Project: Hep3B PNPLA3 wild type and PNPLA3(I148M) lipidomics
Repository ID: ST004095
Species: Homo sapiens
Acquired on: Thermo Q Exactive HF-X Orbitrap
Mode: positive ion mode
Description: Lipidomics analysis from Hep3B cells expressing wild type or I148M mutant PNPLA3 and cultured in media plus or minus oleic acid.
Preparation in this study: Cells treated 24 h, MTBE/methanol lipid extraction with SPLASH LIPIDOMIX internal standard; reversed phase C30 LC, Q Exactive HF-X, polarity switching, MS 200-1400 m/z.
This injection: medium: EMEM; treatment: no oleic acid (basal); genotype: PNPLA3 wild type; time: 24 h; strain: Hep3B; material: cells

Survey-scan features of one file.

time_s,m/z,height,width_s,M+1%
1235,893.7564,5.8e6,5,-
1235,994.8764,2.9e6,4,66
1235,935.8047,2.3e6,4,63
1235,1887.6323,2.2e6,4,132
1235,993.8607,1.6e6,4,-
1235,961.4929,1.5e6,4,-
1235,944.2885,1.4e6,4,-
1235,600.4677,1.3e6,7,-
1235,910.7332,1.2e6,4,-
1235,962.5097,1.1e6,4,-
1235,282.2790,1.1e6,15,-
1235,895.7631,1.1e6,4,-
1235,238.2038,9.9e5,4,-
1235,238.2105,7.7e5,4,-
1235,743.6758,6.4e5,5,-
1235,745.6565,5.9e6,23,-
1235,653.5501,3.5e6,4,39
1235,663.4537,2.2e6,24,-
1235,724.6044,2.1e6,21,-
1235,1861.6191,1.6e6,4,132
1235,725.6883,1.6e6,24,-
1235,669.6258,9.1e5,9,-
1235,644.4944,8.5e5,6,-
1236,982.8421,3.8e6,4,-
1236,947.7458,3.1e6,4,68
1236,856.7431,2.2e6,4,-
1237,1411.2028,7.1e6,3,113
1237,665.6547,3.9e6,30,51
1237,966.8483,2.6e6,7,-
1238,923.7440,6.5e6,4,65
1238,894.9411,4.6e6,4,-
1238,944.8642,4.0e6,5,-
1238,687.6305,2.5e6,27,-
1238,1837.6150,2.4e6,5,112
1239,1811.6007,5.2e6,5,137
1239,1573.3849,4.2e6,3,120
1239,225.6999,2.4e6,4,-
1239,225.7063,2.2e6,4,-
1240,1767.5417,6.7e6,4,-
1240,1785.5843,5.5e6,5,162
1240,897.7314,3.8e6,6,-
1240,631.5654,2.7e6,5,-
1241,917.8302,4.4e6,7,86
1241,877.9337,3.4e6,6,-
1241,526.4310,2.7e6,4,-
1241,219.4528,2.7e6,4,-
1242,1741.5259,7.0e6,4,59
1242,1760.5734,4.9e6,5,-
1242,859.7722,4.7e6,4,-
1242,219.1959,4.0e6,6,-
1242,219.2024,4.0e6,5,-
1242,877.2711,3.2e6,4,-
1242,219.4468,3.0e6,6,-
1242,214.4176,6.0e6,9,-
1242,870.2466,6.0e6,5,-
1243,214.4211,6.4e6,10,-
1243,302.7906,2.5e6,10,-
1243,212.9432,2.5e6,5,-
1244,606.5534,3.2e6,13,-
1244,851.2427,3.0e6,5,-
1244,833.7588,2.5e6,4,-
1245,859.1070,5.3e6,5,-
1245,1688.4966,4.6e6,6,-
1245,212.6922,3.8e6,6,-
1245,212.6981,3.3e6,7,-
1245,212.9488,2.4e6,6,-
1245,872.7190,2.2e6,8,-
1246,817.8847,3.4e6,4,-
1246,206.1886,2.0e6,5,-
1247,1662.4727,5.1e6,5,-
1248,914.8172,6.7e6,6,61
1248,1697.5553,4.9e6,6,124
1248,845.6996,4.3e6,5,50
1248,1714.5163,3.0e6,6,-
1248,629.5501,2.7e6,12,-
1248,992.8655,2.1e6,9,-
1248,482.4050,1.5e6,23,-
1249,1671.5362,3.7e6,5,114
1250,958.8414,3.5e6,7,84
1250,876.7003,3.2e6,4,-
1250,601.5190,2.9e6,7,-
1250,923.7457,2.4e6,6,51
1250,876.7229,2.3e6,4,-
1250,911.8113,1.5e6,4,-
1250,219.1964,1.2e6,4,-
1250,282.2789,1.1e6,18,-
1250,888.8008,6.7e6,5,57
1250,932.8245,6.6e6,5,79
1250,575.5032,6.1e6,9,38
1250,1723.5693,5.7e6,6,121
1250,665.5980,5.2e6,55,-
1250,897.7316,4.4e6,5,80
1250,1749.5839,4.3e6,6,117
1250,657.5927,3.4e6,23,53
1250,869.2644,2.6e6,4,-
1250,1813.6185,1.3e6,5,143
1250,894.9440,1.3e6,5,-
1250,664.4569,1.3e6,16,-
1250,217.1045,9.9e5,20,-
1251,920.8253,3.9e6,4,-
1251,1030.8801,1.4e6,13,-
1251,352.2459,1.1e6,5,-
1251,702.5358,1.0e6,16,-
1252,614.4835,1.8e6,59,-
1252,949.7590,1.4e6,5,-
1252,1781.5647,1.0e6,5,-
1252,565.5659,8.5e5,14,-
1252,512.3006,6.8e5,4,-
1253,862.7850,7.2e6,5,60
1253,1363.2037,6.6e6,4,84
1253,933.7875,4.9e6,6,74
1253,972.8570,3.4e6,4,75
1253,844.7441,2.3e6,4,-
1253,937.7623,1.9e6,4,84
1253,338.3415,1.2e6,17,-
1253,695.5740,9.2e5,5,-
1253,920.6121,8.8e5,5,-
1253,537.5351,7.0e5,14,-
1254,944.8549,4.8e6,20,-
1254,1004.8650,4.1e6,8,84
1254,960.8082,2.2e6,4,-
1254,1827.6318,1.9e6,10,150
1254,631.5637,1.3e6,7,-
1254,1854.6494,1.0e6,11,-
1254,655.5673,9.2e5,5,-
1254,669.6248,8.7e5,17,-
1255,1790.6194,5.4e6,5,81
1255,883.0928,4.1e6,5,68
1255,898.6419,4.0e6,6,-
1255,891.7172,3.5e6,5,-
1255,1775.6030,3.4e6,10,127
1255,836.7690,2.7e6,4,68
1255,1801.6167,2.5e6,8,141
1255,899.6582,2.4e6,5,-
1255,891.3060,1.6e6,4,-
1255,1815.6251,1.5e6,5,108
1255,628.4992,1.2e6,18,-
1255,222.9512,9.2e5,4,-
1255,222.9567,8.9e5,4,-
1255,204.0978,7.7e5,7,-
1255,701.5821,6.5e5,4,-
1256,914.8176,6.9e6,5,77
1256,911.7455,6.9e6,6,58
1256,891.9026,3.2e6,4,-
1256,933.8678,2.4e6,5,-
1256,1768.5594,1.6e6,5,142
1256,222.6999,1.3e6,6,-
1256,222.7062,1.1e6,6,-
1256,639.5814,9.6e5,14,-
1256,302.7897,9.1e5,6,-
1257,719.6489,1.5e6,21,-
1257,384.3257,1.4e6,29,-
1257,746.5628,1.2e6,13,-
1257,218.2112,1.1e6,13,-
1257,703.6547,9.9e5,18,-
1258,716.6334,6.3e6,10,49
1258,978.8477,5.1e6,7,86
1258,857.4137,4.0e6,5,-
1258,1563.4019,3.0e6,7,114
1258,873.3030,2.4e6,4,-
1258,589.5188,2.2e6,8,56
1258,1742.5375,2.0e6,4,147
1258,216.4472,1.0e6,4,-
1258,874.7897,9.2e5,10,-
1259,872.2871,3.8e6,6,-
1259,1716.5229,3.1e6,4,92
1259,687.6309,2.9e6,24,-
1259,858.4015,2.3e6,4,-
1259,570.4575,2.1e6,255,34
1259,216.1961,1.3e6,5,-
1259,1537.3874,1.2e6,10,120
1259,644.4936,1.1e6,18,-
1259,216.2022,1.0e6,5,-
1259,672.5261,9.4e5,13,-
1259,739.7033,6.7e5,10,-
1259,563.5031,5.1e6,7,47
1259,699.6035,3.5e6,284,-
1259,967.8800,2.0e6,45,-
1259,713.6552,1.1e6,16,-
1259,747.6624,1.0e6,7,-
1259,848.7700,7.7e5,7,-
1260,723.6014,4.7e6,20,-
1260,831.7262,1.5e6,4,-
1260,760.5826,1.4e6,19,31
1260,1690.5102,1.4e6,4,-
1260,845.9358,1.2e6,4,-
1260,209.6927,6.6e5,4,-
1261,859.7150,3.1e6,5,-
1261,1659.5377,3.0e6,4,125
1261,860.7184,2.7e6,4,35
1261,537.4874,2.4e6,5,-
1261,707.6048,1.3e6,7,-
1261,680.4806,9.2e5,12,-
1261,726.6903,8.9e5,5,-
1261,313.1433,7.5e5,8,-
1262,1036.8891,1.6e6,6,-
1262,914.8893,1.0e6,4,-
1262,1027.9118,9.9e5,7,-
1262,504.0405,7.3e5,5,-
1263,1032.8947,6.8e6,6,82
1263,968.8641,6.1e6,8,74
1263,985.8192,4.3e6,5,75
1263,724.6047,2.4e6,20,-
1263,729.6578,1.9e6,21,-
1263,419.3153,1.8e6,23,-
1263,1001.7937,1.6e6,5,-
1263,732.5501,1.1e6,18,-
1263,1051.9144,1.0e6,7,-
1263,1011.8304,1.0e6,6,-
1263,540.4471,1.0e6,5,-
1263,679.6339,8.6e5,8,-
1264,959.8039,4.2e6,4,71
1264,994.8786,2.3e6,4,64
1264,1010.8737,2.0e6,4,42
1264,975.7764,1.3e6,4,-
1264,721.5872,1.3e6,6,-
1264,271.1515,1.0e6,4,-
1264,899.7454,9.5e5,5,-
1264,234.0970,7.2e5,8,-
1265,963.9061,1.6e6,16,-
1265,1804.6308,9.7e5,13,-
1266,951.7767,6.2e6,4,68
1266,972.8956,4.2e6,4,53
1266,922.6038,2.8e6,3,-
1266,1867.6600,1.8e6,3,-
1266,1629.4466,1.1e6,4,-
1267,1822.6042,3.3e6,3,147
1267,971.8766,2.3e6,4,-
1267,1869.6719,2.2e6,4,-
1267,1841.6500,1.6e6,3,86
1267,725.6874,1.6e6,24,-
1268,925.7631,6.4e6,5,64
1268,946.8754,5.5e6,5,67
1268,1796.5868,5.3e6,4,128
1268,945.8612,4.4e6,5,-
1268,897.9200,3.1e6,6,-
1268,226.2036,2.7e6,6,-
1268,666.6003,2.0e6,14,-
1268,226.4607,1.6e6,5,-
1269,226.2104,2.4e6,5,-
1269,226.4545,1.8e6,6,-
1269,700.6071,1.7e6,28,-
1270,888.8076,1.6e6,6,-
1271,912.8386,5.0e6,6,-
1271,1770.5716,4.4e6,5,131
1272,899.7450,7.1e6,7,73
1272,1744.5479,6.3e6,4,117
1272,219.6999,4.0e6,6,-
1272,219.9507,2.3e6,4,-
1272,219.9570,1.9e6,4,-
1273,214.4175,4.8e6,12,-
1273,640.6031,3.2e6,8,-
1273,219.7065,3.1e6,5,-
1274,1719.5415,5.2e6,4,78
1274,1475.3696,4.8e6,5,88
1274,1885.7428,1.7e6,7,-
1274,302.7888,1.3e6,13,-
1274,549.4877,1.0e6,5,-
1274,213.1962,2.1e6,5,-
1274,213.2022,2.0e6,5,-
1274,482.4051,1.6e6,228,-
1274,213.4529,1.5e6,4,-
1274,213.4472,1.3e6,5,-
1275,1501.3853,7.1e6,6,103
1275,1693.5265,5.9e6,4,-
1275,1527.4002,2.7e6,7,93
1275,1728.6048,1.4e6,4,-
1276,1289.1883,7.2e6,7,90
1276,1315.2033,6.9e6,5,103
1276,873.7302,6.1e6,5,71
1276,860.1262,4.5e6,5,-
1277,1237.1559,5.0e6,5,111
1277,1834.7124,2.7e6,5,-
1277,1912.7611,1.0e6,5,-
1277,203.1793,1.0e6,6,-
1277,688.5208,8.0e5,24,-
1278,614.5868,5.0e6,4,42
1278,1859.7254,3.6e6,4,130
1278,1194.1132,3.0e6,3,103
1278,671.5746,3.0e6,5,56
1278,257.2261,2.8e6,5,-
1278,243.2106,2.5e6,4,-
1278,1886.7447,2.2e6,9,-
1278,664.4572,2.1e6,21,-
1278,287.2731,1.9e6,5,-
1278,215.1793,1.8e6,5,-
1278,1217.0998,1.7e6,3,-
1278,259.2420,1.7e6,5,-
1278,916.8329,1.7e6,8,85
1278,391.2837,1.6e6,6,-
1278,273.2573,1.5e6,3,-
1278,925.7618,1.3e6,5,-
1278,584.4732,1.2e6,223,-
1278,877.8047,1.1e6,3,-
1278,233.2262,1.0e6,4,-
1278,219.2106,1.0e6,4,-
1278,911.7956,1.0e6,4,-
1278,229.1950,9.9e5,5,-
1278,201.1637,8.0e5,5,-
1278,217.1949,6.8e5,4,-
1278,1779.6309,6.4e5,6,-
1279,968.8658,2.7e6,5,56
1279,1341.2195,2.4e6,6,99
1279,383.3671,1.4e6,4,-
1279,367.3358,1.3e6,5,-
1279,850.7843,1.2e6,16,62
1279,954.8482,1.1e6,5,-
1279,527.4347,7.2e5,4,-
1279,408.3682,5.6e5,16,-
1280,949.8185,2.6e6,6,66
1280,697.5897,2.2e6,4,65
1280,1251.1732,1.3e6,4,-
1280,987.8329,1.1e6,7,70
1280,226.9513,6.9e5,9,-
1280,965.7930,6.9e5,4,92
1281,383.3304,2.0e6,5,-
1281,972.8873,2.0e6,19,-
1281,645.5818,1.4e6,5,49
1281,1303.2019,8.1e5,11,95
1281,1846.6833,5.3e5,4,-
1282,890.8166,4.5e6,5,63
1282,1032.8943,3.2e6,6,83
1282,935.8028,2.0e6,11,70
1282,1367.2345,1.8e6,6,106
1282,282.2790,1.2e6,30,-
1282,927.0451,1.0e6,4,-
1282,617.5500,1.0e6,5,-
1282,903.8193,9.3e5,23,-
1282,910.7568,8.6e5,4,-
1282,911.7471,7.9e5,4,-
1282,739.7030,7.6e5,17,50
1282,928.0630,6.4e5,4,-
1282,659.5135,6.2e5,12,-
1282,977.7945,5.4e5,5,-
1282,1006.8795,6.8e6,4,72
1282,723.6013,5.9e6,79,62
1282,974.8738,5.2e6,5,65
1282,862.8218,4.5e6,4,52
1282,939.7778,4.1e6,5,58
1282,942.8486,2.0e6,5,-
1282,961.8177,1.6e6,10,65
1282,1420.2657,1.5e6,3,-
1282,1000.8936,1.4e6,10,48
1282,1820.6697,1.3e6,5,72
1282,1393.2500,1.1e6,5,103
1282,739.5755,1.1e6,12,-
1282,589.5549,1.0e6,4,-
1282,1567.4326,8.0e5,6,117
1282,615.4868,7.0e5,17,-
1282,1037.9211,5.9e5,10,-
1282,400.3208,5.5e5,10,-
1282,1806.6514,5.5e5,6,-
1283,619.5659,5.6e6,6,47
1283,971.8822,4.1e6,14,-
1283,1793.6467,1.7e6,5,146
1283,963.9049,1.7e6,13,-
1283,885.0825,1.2e6,4,-
1283,900.6844,1.2e6,4,-
1283,1593.4477,1.2e6,4,141
1283,743.6780,8.8e5,22,-
1283,565.5663,8.1e5,13,-
1283,1620.4682,5.4e5,8,-
1284,591.5346,3.8e6,5,40
1284,1767.6312,2.6e6,5,133
1284,864.7981,2.4e6,5,63
1284,876.8017,1.5e6,21,-
1284,352.2455,9.0e5,22,-
1284,886.0743,8.8e5,5,-
1284,290.2688,8.5e5,23,-
1284,537.5353,7.2e5,10,-
1284,1541.4169,6.8e5,6,112
1284,1329.2206,6.5e5,8,101
1284,761.5871,5.4e5,20,-
1285,913.7620,5.2e6,5,77
1285,563.5392,1.4e6,6,-
1285,271.1515,1.0e6,13,-
1285,564.5428,8.7e5,4,-
1285,223.2041,5.8e5,5,-
1286,1034.9104,6.7e6,11,68
1286,970.8796,6.2e6,13,-
1286,836.8057,3.9e6,5,57
1286,1742.6214,1.6e6,4,53
1286,1061.9295,1.0e6,8,49
1286,1741.6138,8.5e5,4,-
1286,664.6431,6.7e5,12,-
1286,211.1328,6.6e5,12,-
1286,674.6187,6.6e5,10,-
1286,1079.9454,5.6e5,9,-
1287,593.5502,5.0e6,6,36
1287,922.8424,4.1e6,4,55
1287,565.5189,3.0e6,5,38
1288,887.7465,2.3e6,5,64
1288,1265.1869,2.3e6,4,90
1288,902.8173,1.3e6,25,-
1288,680.6362,9.4e5,8,-
1288,1503.4014,9.2e5,4,120
1288,703.6542,8.7e5,27,-
1288,725.6083,8.6e5,18,-
1288,1013.8482,7.8e5,12,48
1288,403.2324,6.5e5,13,-
